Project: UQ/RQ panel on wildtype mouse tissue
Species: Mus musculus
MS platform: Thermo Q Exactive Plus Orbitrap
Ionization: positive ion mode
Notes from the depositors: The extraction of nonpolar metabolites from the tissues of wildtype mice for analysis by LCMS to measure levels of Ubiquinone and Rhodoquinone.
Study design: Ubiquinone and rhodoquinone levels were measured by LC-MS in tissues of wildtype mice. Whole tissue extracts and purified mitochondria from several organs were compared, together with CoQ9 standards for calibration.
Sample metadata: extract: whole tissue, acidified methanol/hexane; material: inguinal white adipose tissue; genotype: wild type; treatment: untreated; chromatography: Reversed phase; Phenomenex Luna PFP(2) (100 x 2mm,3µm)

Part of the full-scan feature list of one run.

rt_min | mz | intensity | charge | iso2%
9.61 | 797.6 | 1.4e4 | - | -
9.61 | 900.7 | 1.3e4 | - | -
9.61 | 848.6 | 1.1e4 | - | -
9.61 | 844.7 | 9.3e3 | - | -
9.61 | 877.7 | 1.4e4 | - | -
9.61 | 758.6 | 1.3e4 | - | -
9.61 | 610.6 | 2.6e4 | - | -
9.61 | 943.7 | 2.4e4 | - | -
9.61 | 757.6 | 1.6e4 | - | -
9.61 | 769.6 | 1.4e4 | - | -
9.61 | 973.7 | 9.4e3 | - | -
9.61 | 715.5 | 8.9e3 | - | -
9.62 | 857.7 | 2.7e4 | - | -
9.62 | 903.7 | 1.9e4 | - | -
9.62 | 843.7 | 1.4e4 | - | -
9.62 | 646.8 | 1.4e4 | - | -
9.62 | 815.6 | 1.3e4 | - | -
9.62 | 829.6 | 1.3e4 | - | -
9.62 | 714.7 | 1.1e4 | - | -
9.62 | 698.8 | 1.0e4 | - | -
9.62 | 818.6 | 1.0e4 | - | -
9.62 | 860.7 | 9.4e3 | - | -
9.62 | 656.5 | 9.4e3 | - | -
9.62 | 743.6 | 9.2e3 | - | -
9.62 | 975.7 | 9.0e3 | - | -
9.62 | 617.5 | 1.1e4 | - | -
9.62 | 900.8 | 1.1e4 | - | -
9.62 | 668.6 | 2.5e4 | - | -
9.62 | 904.7 | 1.0e4 | - | -
9.63 | 641.4 | 3.5e4 | - | -
9.63 | 659.5 | 1.8e4 | - | -
9.63 | 601.5 | 1.6e4 | - | -
9.63 | 774.6 | 1.4e4 | - | -
9.63 | 964.7 | 1.2e4 | - | -
9.63 | 638.6 | 1.8e4 | 1 | -
9.63 | 817.6 | 1.1e4 | - | -
9.64 | 626.6 | 8.9e3 | - | -
9.64 | 968.7 | 8.9e3 | - | -
9.64 | 628.5 | 2.2e4 | - | -
9.64 | 646.5 | 9.8e3 | - | -
9.64 | 668.6 | 2.5e4 | - | -
9.64 | 774.6 | 1.4e4 | - | -
9.64 | 874.8 | 1.3e4 | - | -
9.64 | 903.7 | 1.3e4 | 1 | -
9.64 | 771.6 | 1.1e4 | - | -
9.64 | 714.7 | 1.1e4 | - | -
9.64 | 702.5 | 1.4e4 | - | -
9.64 | 851.7 | 9.6e3 | - | -
9.65 | 696.7 | 2.1e4 | 1 | -
9.65 | 610.6 | 1.9e4 | - | -
9.65 | 655.4 | 1.3e4 | - | -
9.65 | 888.7 | 1.2e4 | - | -
9.65 | 698.7 | 9.8e3 | - | -
9.65 | 656.5 | 9.3e3 | - | -
9.65 | 879.7 | 1.8e4 | - | -
9.65 | 697.6 | 1.0e4 | - | -
9.65 | 610.6 | 2.5e4 | - | -
9.65 | 672.5 | 1.9e4 | - | -
9.65 | 638.6 | 1.5e4 | - | -
9.66 | 620.4 | 4.1e4 | - | -
9.66 | 641.4 | 3.2e4 | - | -
9.66 | 915.7 | 4.3e4 | - | -
9.66 | 857.7 | 1.9e4 | - | -
9.66 | 657.5 | 1.5e4 | - | -
9.66 | 646.8 | 9.2e3 | - | -
9.66 | 852.7 | 8.8e3 | - | -
9.66 | 774.6 | 1.5e4 | - | -
9.66 | 757.6 | 1.3e4 | - | -
9.67 | 780.6 | 9.1e3 | - | -
9.67 | 611.6 | 1.2e4 | - | -
9.67 | 617.5 | 1.3e4 | - | -
9.67 | 682.6 | 9.0e3 | - | -
9.67 | 686.5 | 2.4e4 | - | -
9.67 | 943.7 | 1.9e4 | - | -
9.67 | 771.6 | 9.3e3 | - | -
9.67 | 817.6 | 9.1e3 | - | -
9.68 | 620.4 | 4.3e4 | - | -
9.68 | 613.6 | 2.7e4 | - | -
9.68 | 877.7 | 1.5e4 | - | -
9.68 | 661.5 | 1.4e4 | - | -
9.68 | 904.7 | 1.3e4 | - | -
9.68 | 686.5 | 1.2e4 | - | -
9.68 | 646.7 | 1.0e4 | - | -
9.68 | 641.4 | 3.8e4 | - | -
9.68 | 857.7 | 2.3e4 | - | -
9.68 | 696.6 | 2.2e4 | - | -
9.68 | 657.5 | 1.4e4 | - | -
9.68 | 874.8 | 1.4e4 | - | -
9.68 | 795.6 | 1.4e4 | - | -
9.68 | 888.7 | 1.3e4 | - | -
9.68 | 769.6 | 1.1e4 | - | -
9.69 | 616.6 | 2.9e4 | 1 | -
9.69 | 843.7 | 1.3e4 | - | -
9.69 | 757.6 | 1.1e4 | - | -
9.69 | 656.5 | 1.0e4 | - | -
9.69 | 817.6 | 9.9e3 | - | -
9.69 | 745.5 | 9.5e3 | - | -
9.69 | 625.4 | 3.7e4 | - | -
9.69 | 668.6 | 2.9e4 | - | -
9.69 | 601.5 | 1.8e4 | 1 | -
